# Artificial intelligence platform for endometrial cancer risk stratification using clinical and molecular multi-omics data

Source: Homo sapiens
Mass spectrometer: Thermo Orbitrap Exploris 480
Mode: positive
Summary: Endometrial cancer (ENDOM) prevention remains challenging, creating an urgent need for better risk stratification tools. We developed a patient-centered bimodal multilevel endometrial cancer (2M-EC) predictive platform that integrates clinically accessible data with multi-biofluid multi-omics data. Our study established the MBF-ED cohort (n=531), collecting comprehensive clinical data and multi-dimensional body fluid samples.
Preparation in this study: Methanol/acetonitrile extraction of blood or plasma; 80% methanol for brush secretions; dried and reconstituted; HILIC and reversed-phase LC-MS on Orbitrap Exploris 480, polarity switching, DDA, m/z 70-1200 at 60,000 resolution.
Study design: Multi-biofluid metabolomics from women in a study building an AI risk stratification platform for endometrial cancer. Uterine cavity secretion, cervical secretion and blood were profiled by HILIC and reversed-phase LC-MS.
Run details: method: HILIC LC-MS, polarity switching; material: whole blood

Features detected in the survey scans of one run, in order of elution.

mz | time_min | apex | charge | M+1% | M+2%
283.108 | 0.58 | 2.4e6 | - | - | -
295.118 | 0.58 | 2.4e6 | - | - | -
397.201 | 0.58 | 2.3e6 | - | - | -
426.319 | 0.58 | 2.3e6 | - | - | -
396.332 | 0.58 | 1.9e6 | - | - | -
464.282 | 0.58 | 1.9e6 | 1 | 32 | -
379.305 | 0.58 | 1.8e6 | - | - | -
595.504 | 0.58 | 1.6e6 | 1 | 42 | -
393.321 | 0.58 | 1.5e6 | - | - | -
190.126 | 0.58 | 1.5e6 | - | - | -
597.234 | 0.58 | 1.2e6 | - | - | -
237.149 | 0.58 | 8.2e5 | - | - | -
264.196 | 0.58 | 7.6e5 | - | - | -
436.250 | 0.58 | 5.6e5 | - | - | -
308.295 | 0.58 | 5.4e5 | - | - | -
106.065 | 0.58 | 5.2e5 | - | - | -
283.238 | 0.59 | 4.6e6 | - | - | -
530.192 | 0.59 | 4.5e6 | 1 | 41 | -
419.276 | 0.59 | 4.3e6 | - | - | -
510.436 | 0.59 | 4.1e6 | - | - | -
244.227 | 0.59 | 3.9e6 | - | - | -
417.336 | 0.59 | 3.9e6 | 1 | 42 | -
279.094 | 0.59 | 3.6e6 | - | - | -
524.452 | 0.59 | 3.5e6 | - | - | -
226.217 | 0.59 | 3.3e6 | - | - | -
283.175 | 0.59 | 2.5e6 | - | - | -
111.092 | 0.59 | 1.3e6 | - | - | -
297.124 | 0.59 | 7.3e5 | - | - | -
113.096 | 0.59 | 6.5e5 | - | - | -
240.233 | 0.59 | 6.5e5 | - | - | -
349.201 | 0.59 | 6.2e5 | - | - | -
425.341 | 0.59 | 5.7e5 | - | - | -
454.374 | 0.60 | 5.2e6 | 1 | 27 | -
473.344 | 0.60 | 3.9e6 | 1 | 25 | -
440.358 | 0.60 | 3.8e6 | 1 | 29 | -
89.071 | 0.60 | 3.0e6 | - | - | -
253.170 | 0.60 | 3.0e6 | - | - | -
352.307 | 0.60 | 1.9e6 | - | - | -
429.190 | 0.60 | 1.6e6 | - | - | -
354.230 | 0.60 | 1.3e6 | - | - | -
437.347 | 0.60 | 1.3e6 | - | - | -
269.223 | 0.60 | 1.1e6 | - | - | -
474.248 | 0.60 | 1.0e6 | - | - | -
481.473 | 0.60 | 8.8e5 | - | - | -
183.174 | 0.60 | 8.8e5 | - | - | -
368.301 | 0.60 | 6.1e5 | - | - | -
458.312 | 0.60 | 5.2e5 | - | - | -
529.208 | 0.60 | 5.1e5 | - | - | -
277.189 | 0.61 | 5.6e6 | - | - | -
523.420 | 0.61 | 4.8e6 | 1 | 34 | -
238.180 | 0.61 | 4.1e6 | - | - | -
554.463 | 0.61 | 3.4e6 | 1 | 41 | -
321.134 | 0.61 | 3.2e6 | 1 | 20 | -
547.218 | 0.61 | 3.2e6 | 1 | 32 | -
122.096 | 0.61 | 2.3e6 | - | - | -
568.477 | 0.61 | 1.8e6 | - | - | -
546.400 | 0.61 | 1.6e6 | - | - | -
372.347 | 0.61 | 1.6e6 | - | - | -
293.163 | 0.61 | 9.6e5 | - | - | -
387.146 | 0.61 | 9.1e5 | - | - | -
423.331 | 0.61 | 9.0e5 | - | - | -
132.081 | 0.61 | 7.2e5 | - | - | -
282.058 | 0.62 | 4.9e6 | 1 | 15 | -
509.405 | 0.62 | 4.7e6 | - | - | -
160.076 | 0.62 | 3.8e6 | - | - | -
214.180 | 0.62 | 2.6e6 | - | - | -
299.070 | 0.62 | 2.6e6 | - | - | -
533.345 | 0.62 | 2.3e6 | - | - | -
327.201 | 0.62 | 1.8e6 | - | - | -
517.371 | 0.62 | 1.8e6 | - | - | -
242.175 | 0.62 | 1.7e6 | - | - | -
412.327 | 0.62 | 1.7e6 | - | - | -
219.113 | 0.62 | 1.6e6 | - | - | -
453.441 | 0.62 | 1.4e6 | - | - | -
439.425 | 0.62 | 1.3e6 | - | - | -
471.379 | 0.62 | 1.2e6 | - | - | -
97.076 | 0.62 | 9.9e5 | - | - | -
411.394 | 0.62 | 6.3e5 | - | - | -
484.384 | 0.63 | 6.1e6 | 1 | 24 | -
598.489 | 0.63 | 4.5e6 | 1 | 40 | -
567.446 | 0.63 | 4.2e6 | - | - | -
94.065 | 0.63 | 2.1e6 | - | - | -
120.056 | 0.63 | 1.9e6 | - | - | -
335.124 | 0.63 | 1.9e6 | - | - | -
227.176 | 0.63 | 1.8e6 | - | - | -
612.503 | 0.63 | 1.5e6 | - | - | -
287.139 | 0.63 | 8.6e5 | - | - | -
166.050 | 0.64 | 4.0e6 | - | - | -
553.431 | 0.64 | 3.5e6 | - | - | -
251.186 | 0.64 | 2.4e6 | - | - | -
534.286 | 0.64 | 2.1e6 | - | - | -
182.118 | 0.64 | 2.1e6 | - | - | -
136.076 | 0.64 | 2.0e6 | - | - | -
247.054 | 0.64 | 1.9e6 | - | - | -
177.102 | 0.64 | 1.2e6 | - | - | -
157.134 | 0.64 | 9.4e5 | - | - | -
273.168 | 0.64 | 9.1e5 | - | - | -
334.310 | 0.64 | 8.2e5 | - | - | -
309.227 | 0.64 | 7.9e5 | - | - | -
613.290 | 0.64 | 5.4e5 | - | - | -
